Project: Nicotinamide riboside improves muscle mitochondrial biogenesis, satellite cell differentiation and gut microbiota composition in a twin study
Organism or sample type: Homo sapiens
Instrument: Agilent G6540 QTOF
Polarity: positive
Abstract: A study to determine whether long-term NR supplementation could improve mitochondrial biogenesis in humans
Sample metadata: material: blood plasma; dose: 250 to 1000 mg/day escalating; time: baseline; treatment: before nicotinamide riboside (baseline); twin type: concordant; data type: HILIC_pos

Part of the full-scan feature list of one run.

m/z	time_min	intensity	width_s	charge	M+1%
377.321	3.29	5.0e2	3	-	-
968.529	3.29	3.8e2	5	-	-
1132.453	3.30	2.3e3	7	1	34
1046.494	3.30	2.2e3	7	1	51
628.688	3.30	2.2e3	6	-	-
882.570	3.30	1.3e3	7	-	-
1382.336	3.30	1.1e3	7	1	66
798.607	3.30	1.0e3	7	-	-
1467.294	3.30	7.3e2	6	-	-
281.087	3.30	5.0e2	12	-	-
922.555	3.30	4.2e2	6	-	-
372.259	3.30	3.8e2	8	-	-
1216.414	3.31	2.5e3	6	1	35
459.306	3.31	2.2e3	9	-	-
1468.298	3.31	1.7e3	6	1	49
1214.417	3.31	1.6e3	7	1	68
1131.453	3.31	1.2e3	6	-	-
385.270	3.31	1.1e3	9	-	-
714.647	3.31	8.7e2	7	-	-
1342.353	3.31	6.4e2	6	-	-
1091.473	3.31	5.1e2	6	-	-
679.434	3.31	5.0e2	4	-	-
1300.376	3.32	2.3e3	6	1	41
1384.337	3.32	1.9e3	6	1	41
1552.257	3.32	1.3e3	6	1	56
80.993	3.32	1.3e3	8	-	-
963.530	3.32	1.1e3	6	-	-
635.410	3.32	6.9e2	9	-	-
1512.278	3.32	5.0e2	5	-	-
1428.321	3.32	4.5e2	6	-	-
621.394	3.32	4.4e2	7	-	-
1131.957	3.32	4.0e2	5	-	-
96.674	3.32	4.0e2	4	-	-
415.281	3.33	2.1e3	9	1	29
445.291	3.33	1.1e3	7	-	-
1174.437	3.33	8.9e2	6	1	67
1257.396	3.33	7.7e2	6	1	107
921.552	3.33	7.5e2	6	-	-
592.386	3.33	5.7e2	8	-	-
630.686	3.33	5.6e2	6	-	-
1594.243	3.33	5.3e2	4	-	-
605.397	3.33	4.7e2	8	-	-
920.553	3.33	4.5e2	4	-	-
1344.346	3.33	4.5e2	5	-	-
1510.779	3.33	3.8e2	3	-	-
460.766	3.34	2.5e3	7	-	-
1298.376	3.34	1.3e3	7	1	70
547.359	3.34	1.2e3	9	1	32
1218.413	3.34	1.1e3	8	-	-
429.296	3.34	1.0e3	10	-	-
401.265	3.34	1.0e3	9	-	-
1550.258	3.34	8.8e2	6	1	89
376.804	3.34	7.5e2	6	-	-
294.844	3.34	6.5e2	6	-	-
1425.317	3.34	6.4e2	6	-	-
1472.285	3.34	5.6e2	4	-	-
462.764	3.34	4.6e2	7	-	-
795.611	3.34	4.6e2	6	-	-
374.808	3.35	2.5e3	7	-	-
1130.454	3.35	2.0e3	7	-	-
1134.451	3.35	1.2e3	7	-	-
1089.473	3.35	9.6e2	6	1	94
473.323	3.35	9.6e2	9	1	29
517.351	3.35	9.6e2	7	-	-
533.343	3.35	9.1e2	9	-	-
1005.513	3.35	8.5e2	6	1	87
430.299	3.35	5.7e2	4	-	-
1341.352	3.35	5.3e2	6	-	-
1388.336	3.35	4.7e2	5	-	-
1304.375	3.35	3.9e2	6	-	-
1426.828	3.35	3.9e2	4	2	122
1216.915	3.35	3.8e2	4	-	-
962.533	3.36	2.5e3	7	1	44
503.334	3.36	1.9e3	9	1	39
1466.298	3.36	1.1e3	6	-	-
591.385	3.36	9.8e2	9	-	-
1470.297	3.36	9.5e2	6	-	-
376.808	3.36	9.3e2	7	-	-
1173.435	3.36	9.0e2	6	-	-
546.726	3.36	8.7e2	7	-	-
1343.358	3.36	6.8e2	6	-	-
1595.233	3.36	6.6e2	6	1	70
210.881	3.36	6.0e2	4	-	-
1004.514	3.36	5.9e2	5	-	-
1088.474	3.36	5.6e2	6	-	-
1509.283	3.36	5.6e2	3	1	116
1256.393	3.36	4.1e2	4	-	-
489.318	3.37	1.1e3	7	-	-
357.240	3.37	7.9e2	8	-	-
577.369	3.37	6.6e2	6	-	-
460.309	3.37	6.4e2	9	-	-
196.074	3.38	1.6e3	3	-	-
371.256	3.38	1.4e3	9	-	-
561.375	3.38	6.4e2	9	-	-
265.131	3.39	4.4e2	11	-	-
266.151	3.40	6.8e2	2	-	-
947.284	3.41	9.7e2	4	-	-
943.288	3.41	7.2e2	4	-	-
920.364	3.41	6.5e2	4	-	-
899.433	3.41	6.3e2	6	-	-
970.214	3.41	4.4e2	3	-	-
858.209	3.41	4.1e2	2	-	-
1008.073	3.42	2.2e3	4	-	-
1006.078	3.42	2.2e3	3	-	-
838.642	3.42	2.0e3	2	-	-
819.709	3.42	2.0e3	2	-	-
817.713	3.42	2.0e3	2	-	-
1010.069	3.42	1.8e3	4	-	-
198.128	3.42	1.5e3	5	-	-
840.642	3.42	1.5e3	2	-	-
861.569	3.42	1.3e3	2	-	-
903.427	3.42	1.3e3	3	-	-
882.496	3.42	1.3e3	2	-	-
901.432	3.42	1.1e3	3	-	-
382.380	3.42	1.1e3	2	-	-
842.638	3.42	1.1e3	2	-	-
512.415	3.42	1.1e3	7	1	35
786.273	3.42	9.6e2	4	-	-
922.359	3.42	9.3e2	4	-	-
945.286	3.42	7.9e2	4	-	-
924.357	3.42	7.7e2	3	-	-
796.784	3.42	7.5e2	2	-	-
782.284	3.42	7.1e2	4	-	-
821.709	3.42	7.0e2	3	-	-
784.281	3.42	6.9e2	5	1	54
227.174	3.42	6.9e2	4	-	-
989.144	3.42	6.5e2	3	-	-
1002.081	3.42	6.3e2	3	-	-
905.425	3.42	6.2e2	4	-	-
968.211	3.42	5.8e2	4	-	-
746.309	3.42	5.7e2	2	-	-
962.223	3.42	5.1e2	4	-	-
615.485	3.42	5.0e2	6	-	-
1305.805	3.42	5.0e2	2	-	-
991.137	3.42	4.7e2	3	-	-
855.576	3.42	4.1e2	2	-	-
469.393	3.42	4.1e2	7	-	-
918.365	3.42	4.0e2	4	-	-
1307.805	3.42	4.0e2	2	-	-
714.339	3.42	3.9e2	4	-	-
376.298	3.43	2.3e3	4	-	-
410.623	3.43	1.7e3	5	-	-
484.555	3.43	1.7e3	6	-	-
486.552	3.43	1.4e3	14	-	-
1004.082	3.43	1.3e3	4	-	-
710.347	3.43	1.3e3	4	-	-
562.483	3.43	1.2e3	6	-	-
634.419	3.43	1.2e3	5	-	-
408.625	3.43	1.1e3	10	-	-
708.352	3.43	1.1e3	4	-	-
985.150	3.43	9.8e2	4	-	-
190.823	3.43	9.7e2	5	-	-
964.217	3.43	9.2e2	4	-	-
166.086	3.43	9.1e2	3	-	-
584.473	3.43	8.2e2	4	-	-
364.340	3.43	7.9e2	5	-	-
1014.069	3.43	7.8e2	2	-	-
706.355	3.43	6.9e2	3	-	-
941.294	3.43	5.8e2	4	-	-
564.481	3.43	5.6e2	15	-	-
556.493	3.43	5.1e2	4	-	-
425.367	3.43	4.8e2	7	-	-
266.753	3.43	4.0e2	17	-	-
338.688	3.44	2.2e3	16	-	-
188.826	3.44	2.0e3	5	-	-
412.621	3.44	1.4e3	12	-	-
488.550	3.44	1.2e3	11	-	-
1012.071	3.44	1.2e3	4	-	-
638.409	3.44	1.1e3	5	-	-
636.415	3.44	1.0e3	4	-	-
712.347	3.44	6.8e2	4	-	-
482.559	3.44	6.8e2	5	-	-
632.419	3.44	6.6e2	6	-	-
227.156	3.44	6.4e2	12	-	-
191.054	3.44	4.8e2	2	-	-
334.693	3.45	2.1e3	12	-	-
186.829	3.45	2.0e3	16	-	-
558.487	3.45	1.5e3	6	-	-
409.372	3.45	4.2e2	7	-	-
560.485	3.46	1.3e3	6	-	-
162.128	3.50	3.8e2	12	-	-
71.037	3.51	6.6e2	7	-	-
490.549	3.52	5.4e2	9	-	-
262.252	3.52	3.9e2	5	-	-
223.062	3.52	3.8e2	7	-	-
414.618	3.53	7.6e2	15	-	-
142.087	3.53	7.1e2	4	-	-
260.072	3.53	6.3e2	11	-	-
203.064	3.53	4.8e2	4	-	-
706.352	3.53	4.7e2	4	-	-
966.217	3.53	4.5e2	4	-	-
166.086	3.53	3.9e2	5	-	-
336.323	3.54	1.5e3	8	-	-
340.685	3.54	1.2e3	15	-	-
276.197	3.54	1.1e3	9	-	-
1006.075	3.54	8.5e2	6	-	-
184.046	3.54	7.0e2	7	-	-
435.178	3.54	5.7e2	6	-	-
522.356	3.54	5.7e2	11	-	-
227.033	3.54	5.3e2	9	-	-
987.141	3.54	5.0e2	7	-	-
1004.077	3.54	4.9e2	9	-	-
585.474	3.54	4.6e2	12	-	-
882.495	3.54	4.4e2	7	-	-
692.374	3.54	4.1e2	10	-	-
180.103	3.54	4.0e2	2	-	-
780.552	3.54	3.8e2	9	-	-
264.755	3.55	1.7e3	7	-	-
116.891	3.55	1.5e3	11	-	-
301.118	3.55	1.4e3	5	-	-
299.139	3.55	1.3e3	10	-	-
189.058	3.55	9.5e2	7	-	-
285.006	3.55	9.4e2	4	-	-
283.008	3.55	9.4e2	4	-	-
1008.075	3.55	7.7e2	7	-	-
391.287	3.55	6.8e2	6	-	-
181.133	3.55	5.8e2	5	-	-
544.507	3.55	5.7e2	6	-	-
618.442	3.55	5.3e2	12	-	-
620.440	3.55	4.8e2	9	-	-
1014.065	3.55	4.7e2	7	-	-
258.101	3.55	4.4e2	9	-	-
565.563	3.55	4.1e2	3	-	-
139.050	3.55	4.1e2	15	-	-
392.652	3.55	4.0e2	13	-	-
427.160	3.55	4.0e2	12	-	-
225.034	3.56	1.1e3	10	-	-
312.157	3.56	1.1e3	10	-	-
244.191	3.56	1.0e3	18	-	-
366.374	3.56	9.1e2	8	-	-
364.144	3.56	8.0e2	12	-	-
470.577	3.56	7.7e2	13	-	-
318.717	3.56	7.6e2	15	-	-
990.102	3.56	6.6e2	8	-	-
266.104	3.56	5.9e2	12	-	-
594.157	3.56	5.8e2	6	-	-
271.971	3.56	5.8e2	4	-	-
524.371	3.56	5.3e2	16	-	-
131.162	3.56	4.4e2	13	-	-
283.178	3.56	4.2e2	9	-	-
334.308	3.56	4.2e2	7	-	-
297.243	3.56	4.1e2	10	-	-
782.281	3.56	4.0e2	5	-	-
376.298	3.57	1.5e3	11	-	-
269.976	3.57	7.3e2	3	-	-
1012.070	3.57	6.3e2	7	-	-
290.905	3.57	5.3e2	7	-	-
213.143	3.57	5.3e2	4	-	-
546.508	3.57	5.1e2	13	-	-
156.112	3.57	4.6e2	5	-	-
369.385	3.57	4.5e2	4	-	-
308.118	3.57	4.3e2	9	-	-
337.325	3.57	4.2e2	10	-	-
996.096	3.57	4.2e2	11	-	-
346.131	3.57	4.1e2	15	-	-
696.372	3.57	4.0e2	9	-	-
976.123	3.57	3.9e2	6	-	-
770.303	3.57	3.9e2	4	-	-
243.134	3.58	8.8e2	9	-	-
114.065	3.58	8.5e2	15	-	-
472.575	3.58	7.4e2	10	-	-
428.339	3.58	5.5e2	7	-	-
435.275	3.58	5.1e2	5	-	-
322.960	3.58	4.9e2	4	-	-
320.964	3.58	4.3e2	4	-	-
615.087	3.58	4.3e2	12	-	-
349.949	3.58	4.1e2	4	-	-
688.519	3.58	3.8e2	10	-	-
484.408	3.58	3.8e2	4	-	-
616.450	3.58	3.8e2	6	-	-
337.142	3.59	1.8e3	10	1	27
276.194	3.59	1.2e3	4	1	25
114.055	3.59	8.2e2	7	-	-
468.581	3.59	7.7e2	16	-	-
758.570	3.59	7.0e2	15	1	68
244.786	3.59	6.8e2	15	-	-
861.575	3.59	6.5e2	7	-	-
504.207	3.59	6.5e2	7	-	-
322.283	3.59	5.8e2	7	-	-
760.581	3.59	5.2e2	5	-	-
815.712	3.59	5.0e2	15	-	-
819.712	3.59	4.9e2	16	-	-
365.345	3.59	4.8e2	5	-	-
275.096	3.59	4.8e2	10	-	-
298.045	3.59	4.6e2	10	-	-
239.084	3.59	4.3e2	7	-	-
292.902	3.59	4.1e2	7	-	-
663.453	3.60	1.7e3	21	-	-
320.717	3.60	9.4e2	18	-	-
520.340	3.60	8.1e2	10	1	32
675.678	3.60	6.2e2	11	-	-
290.105	3.60	6.2e2	4	-	-
541.450	3.60	6.2e2	12	-	-
992.102	3.60	5.8e2	9	-	-
525.138	3.60	5.8e2	6	-	-
542.513	3.60	5.4e2	14	-	-
800.776	3.60	5.1e2	6	-	-
114.091	3.60	5.0e2	15	-	-
988.105	3.60	5.0e2	11	-	-
182.081	3.60	4.5e2	7	-	-
111.091	3.60	4.4e2	11	-	-
300.142	3.60	4.2e2	9	-	-
672.523	3.60	4.2e2	6	1	59
694.372	3.60	4.1e2	11	-	-
319.283	3.60	4.1e2	10	-	-
281.000	3.60	4.0e2	10	-	-
452.394	3.61	2.2e3	53	1	36
512.416	3.61	2.1e3	70	1	30
496.340	3.61	1.5e3	12	1	37
136.112	3.61	1.2e3	18	-	-
302.123	3.61	1.2e3	5	-	-
122.081	3.61	1.0e3	11	-	-
408.180	3.61	7.1e2	12	-	-
483.125	3.61	6.9e2	7	-	-
547.398	3.61	6.4e2	12	-	-
234.222	3.61	6.4e2	4	-	-
798.779	3.61	6.3e2	12	-	-
422.344	3.61	4.7e2	7	-	-
821.708	3.61	4.7e2	9	-	-
145.096	3.61	4.3e2	3	-	-
60.080	3.61	4.0e2	3	-	-
782.566	3.61	4.0e2	8	-	-
807.131	3.61	4.0e2	6	-	-
394.649	3.62	8.5e2	15	-	-
122.095	3.62	7.2e2	20	-	-
396.645	3.62	7.0e2	12	-	-
544.513	3.62	6.1e2	12	-	-
172.850	3.62	6.0e2	4	-	-
305.045	3.62	5.6e2	7	-	-
454.605	3.62	4.5e2	5	-	-
354.342	3.62	4.1e2	7	-	-
257.221	3.62	3.9e2	7	-	-
210.158	3.62	3.9e2	12	-	-
322.712	3.63	7.7e2	10	-	-
615.485	3.63	7.0e2	29	-	-
350.109	3.63	6.6e2	10	-	-
840.640	3.63	5.6e2	12	-	-
842.643	3.63	5.2e2	4	-	-
279.032	3.63	5.0e2	5	-	-
310.133	3.63	4.9e2	5	-	-
195.185	3.63	4.2e2	20	-	-
380.337	3.64	1.9e3	51	-	-
483.408	3.64	1.5e3	25	1	14
323.053	3.64	9.7e2	6	-	-
246.784	3.64	7.5e2	15	-	-
794.781	3.64	6.2e2	7	-	-
162.126	3.64	6.2e2	4	-	-
277.051	3.64	5.9e2	7	-	-
227.155	3.64	5.6e2	5	-	-
796.782	3.64	5.0e2	16	-	-
358.091	3.64	5.0e2	15	-	-
203.067	3.64	4.9e2	4	-	-
659.511	3.64	4.1e2	7	-	-
768.310	3.64	3.8e2	6	-	-
243.288	3.65	8.9e2	18	-	-
391.341	3.65	7.4e2	29	-	-
322.716	3.65	6.5e2	10	-	-
275.035	3.65	6.0e2	7	-	-
288.228	3.65	5.5e2	6	-	-
601.471	3.65	4.8e2	25	-	-
520.336	3.66	6.7e2	7	-	-
318.721	3.66	5.7e2	5	-	-
142.097	3.66	4.8e2	10	-	-
466.584	3.66	3.9e2	13	-	-
584.473	3.67	1.4e3	26	-	-
664.457	3.67	1.0e3	33	-	-
333.300	3.67	6.1e2	5	-	-
428.334	3.67	5.5e2	5	-	-
346.073	3.67	5.2e2	12	-	-
365.344	3.67	5.2e2	2	-	-
262.253	3.67	4.7e2	20	-	-
794.792	3.67	4.2e2	7	-	-
392.288	3.67	4.1e2	9	-	-
498.402	3.67	4.0e2	7	-	-
284.295	3.68	2.4e3	31	-	-
556.442	3.68	1.7e3	45	-	-
497.423	3.68	7.8e2	20	-	-
282.279	3.68	6.5e2	20	-	-
210.161	3.68	5.9e2	8	-	-
119.090	3.68	5.2e2	18	-	-
585.358	3.68	4.0e2	9	-	-
273.048	3.69	1.9e3	5	-	-
196.023	3.69	1.4e3	9	-	-
402.099	3.69	8.8e2	8	-	-
375.098	3.69	7.7e2	12	-	-
428.382	3.69	5.0e2	12	-	-
408.368	3.70	2.3e3	54	1	34
308.294	3.70	1.5e3	32	-	-
131.117	3.70	1.4e3	6	-	-
600.468	3.70	1.2e3	27	-	-
311.314	3.70	9.2e2	19	-	-
158.154	3.70	7.1e2	9	-	-
257.225	3.70	5.7e2	10	-	-
248.783	3.70	5.6e2	10	-	-
59.060	3.70	5.0e2	7	-	-
538.536	3.70	4.4e2	23	-	-
707.493	3.71	8.2e2	18	1	56
181.170	3.71	5.3e2	31	-	-
170.855	3.71	5.0e2	9	-	-
688.526	3.71	4.9e2	9	-	-
